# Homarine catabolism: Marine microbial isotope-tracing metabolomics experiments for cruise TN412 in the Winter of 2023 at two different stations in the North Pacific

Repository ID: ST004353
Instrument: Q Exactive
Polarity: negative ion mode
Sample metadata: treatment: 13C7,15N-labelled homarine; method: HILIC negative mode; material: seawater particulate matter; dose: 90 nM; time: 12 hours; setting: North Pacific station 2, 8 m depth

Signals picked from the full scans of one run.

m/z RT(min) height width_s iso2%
74.024 15.15 3.2e5 23 -
98.965 15.16 2.3e5 11 -
314.876 15.18 3.0e5 11 -
125.035 15.20 2.3e5 22 -
214.080 15.20 2.0e5 13 -
143.107 15.24 2.3e5 42 -
103.998 15.26 4.1e5 19 -
137.940 15.26 1.5e5 26 -
111.055 15.29 4.2e5 12 -
73.028 15.29 3.2e5 80 -
67.029 15.29 3.2e5 9 -
98.024 15.29 3.1e5 16 -
97.040 15.29 3.0e5 14 -
189.078 15.29 2.8e5 14 -
111.019 15.29 2.7e5 14 -
113.035 15.29 1.4e5 20 -
150.030 15.29 1.2e5 13 -
162.066 15.30 4.2e5 13 -
147.067 15.30 3.9e5 16 -
249.977 15.30 3.0e5 4 -
144.056 15.30 2.8e5 21 -
186.078 15.30 2.7e5 21 -
177.078 15.30 2.3e5 14 -
215.074 15.30 2.2e5 34 -
185.083 15.30 1.8e5 5 -
84.019 15.30 1.3e5 10 -
101.060 15.32 2.3e5 37 -
141.000 15.32 1.7e5 14 -
210.078 15.32 1.4e5 9 -
255.233 15.33 1.6e5 28 -
172.062 15.35 1.6e5 9 -
110.043 15.35 1.5e5 11 -
93.008 15.37 4.3e5 13 -
116.024 15.37 3.0e5 14 -
96.056 15.37 1.8e5 20 -
150.066 15.39 4.5e5 33 -
87.044 15.39 3.0e5 88 -
75.008 15.39 2.4e5 22 -
160.062 15.39 8.5e4 7 -
158.007 15.40 3.1e5 34 -
152.046 15.42 1.6e5 12 -
98.966 15.42 1.3e5 18 -
123.019 15.42 1.3e5 14 -
164.046 15.42 1.2e5 13 -
110.024 15.42 8.6e4 6 -
96.008 15.42 8.5e4 21 -
164.082 15.42 7.9e4 8 -
95.060 15.42 7.6e4 8 -
210.059 15.43 1.5e5 17 -
226.054 15.45 1.4e5 37 -
94.004 15.45 1.0e5 11 -
151.062 15.45 9.0e4 9 -
137.046 15.45 6.4e4 13 -
179.057 15.46 7.4e4 11 -
154.965 15.48 1.2e5 9 -
203.093 15.48 7.8e4 16 -
171.138 15.48 7.6e4 15 -
176.046 15.48 6.7e4 11 -
169.051 15.48 6.5e4 17 -
165.040 15.48 5.5e4 24 -
135.019 15.48 5.2e4 7 -
283.264 15.50 9.0e4 20 -
95.979 15.50 6.7e4 9 -
336.847 15.50 6.2e4 20 -
100.003 15.50 5.3e4 14 -
214.081 15.51 1.6e5 6 -
196.885 15.51 7.2e4 11 -
89.990 15.51 7.0e4 11 -
121.059 15.51 4.8e4 10 -
61.004 15.53 1.2e5 12 -
80.916 15.54 6.9e4 45 -
78.918 15.54 6.3e4 9 -
132.019 15.54 5.1e4 9 -
127.050 15.56 8.8e4 9 -
84.027 15.56 6.3e4 15 -
84.044 15.56 5.4e4 6 -
306.893 15.56 4.7e4 12 -
71.013 15.57 5.1e4 49 -
146.054 15.57 5.0e4 25 -
159.030 15.57 4.7e4 11 -
214.080 15.59 1.1e5 10 -
203.057 15.60 4.9e4 10 -
128.967 15.62 9.6e4 15 -
191.019 15.64 2.1e5 16 -
96.969 15.64 2.0e5 56 -
111.008 15.64 5.8e4 8 -
61.036 15.65 7.0e4 65 -
158.035 15.65 4.5e4 14 -
129.018 15.70 4.1e4 8 -
238.879 15.72 7.2e4 34 -
194.906 15.72 4.3e4 20 -
158.934 15.73 8.4e4 36 -
173.009 15.73 7.4e4 13 -
237.124 15.73 5.0e4 86 -
189.040 15.73 4.5e4 16 -
87.019 15.75 4.6e4 66 -
214.081 15.78 1.3e5 32 -
96.976 15.78 5.5e4 8 -
72.008 15.78 5.3e4 77 -
242.904 15.78 4.8e4 41 -
126.030 15.78 4.2e4 41 -
192.910 15.82 8.2e4 36 -
61.017 15.83 1.7e5 7 -
117.018 15.83 8.3e4 13 -
61.027 15.83 7.5e4 18 -
156.942 15.85 1.3e5 22 -
213.074 15.85 1.3e5 12 -
97.003 15.85 4.7e4 12 -
254.857 15.86 4.3e4 25 -
175.024 15.90 3.4e5 12 -
61.001 15.91 2.0e5 7 -
176.932 15.98 1.2e5 44 -
210.908 15.99 7.8e4 38 -
234.923 15.99 4.2e4 41 -
61.003 16.06 1.5e5 6 -
158.035 16.07 5.5e4 27 -
230.105 16.07 4.2e4 26 -
194.930 16.09 5.8e4 29 -
180.077 16.09 4.5e4 32 -
211.912 16.11 5.2e4 13 -
121.059 16.11 4.3e4 29 -
61.017 16.12 4.0e5 5 -
176.082 16.12 5.3e4 44 -
61.115 16.14 1.9e5 15 -
76.990 16.14 1.5e5 68 -
80.011 16.14 4.3e4 61 -
88.003 16.26 4.5e4 19 -
199.073 16.30 5.3e4 45 -
239.871 16.30 5.2e4 13 -
162.893 16.30 4.9e4 14 -
240.871 16.31 1.1e5 10 -
238.870 16.31 7.9e4 17 -
237.871 16.31 7.2e4 18 -
61.027 16.31 5.5e4 9 -
242.873 16.31 5.0e4 18 -
132.019 16.31 4.9e4 67 -
160.892 16.31 4.5e4 7 -
234.872 16.33 5.4e4 13 -
236.870 16.34 5.4e4 9 -
165.040 16.36 4.3e4 69 -
176.046 16.36 4.3e4 9 -
93.033 16.38 3.5e5 211 -
179.057 16.38 6.9e4 18 -
137.046 16.38 5.8e4 30 -
146.024 16.38 5.1e4 21 -
141.066 16.38 4.6e4 5 -
138.066 16.39 1.9e5 64 -
193.073 16.39 9.5e4 14 -
117.045 16.39 7.5e4 11 -
94.040 16.39 6.4e4 30 -
107.037 16.39 6.0e4 7 -
167.057 16.39 5.5e4 27 -
148.062 16.39 5.1e4 37 -
126.030 16.39 4.8e4 39 -
211.073 16.39 4.5e4 24 -
131.043 16.39 4.2e4 12 -
122.071 16.41 4.4e4 40 -
214.081 16.44 1.2e5 37 -
61.017 16.45 3.2e5 8 -
61.017 16.45 2.1e5 6 -
102.055 16.50 4.9e4 31 -
112.984 16.52 5.0e4 34 -
99.019 16.53 1.8e5 31 -
112.998 16.53 4.4e4 21 -
84.044 16.53 4.3e4 25 -
129.030 16.53 4.2e4 18 -
76.987 16.55 2.5e5 8 -
140.965 16.58 1.5e5 60 -
214.081 16.58 1.1e5 10 -
73.016 16.59 5.8e4 32 -
100.003 16.59 4.8e4 30 -
108.019 16.61 2.9e5 23 -
135.030 16.61 1.2e5 8 -
158.046 16.61 1.1e5 7 -
117.020 16.61 9.4e4 8 -
151.050 16.61 9.2e4 11 -
107.037 16.61 8.6e4 8 -
143.035 16.61 7.8e4 26 -
191.093 16.61 7.4e4 27 -
230.104 16.61 6.5e4 7 -
211.074 16.61 6.0e4 15 -
243.100 16.61 5.7e4 39 -
61.027 16.61 5.7e4 10 -
172.051 16.61 5.4e4 18 -
200.057 16.61 5.3e4 76 -
190.062 16.61 5.1e4 18 -
149.054 16.61 5.0e4 51 -
224.094 16.61 4.8e4 8 -
180.077 16.61 4.5e4 15 -
121.059 16.61 4.4e4 16 -
85.040 16.61 4.3e4 9 -
177.041 16.61 4.2e4 15 -
157.011 16.61 4.1e4 33 -
115.014 16.61 4.1e4 25 -
211.912 16.63 4.9e4 37 -
61.001 16.66 2.2e5 6 -
61.017 16.67 1.6e5 12 -
201.078 16.67 1.0e5 4 -
160.062 16.67 7.8e4 8 -
204.088 16.67 6.5e4 10 -
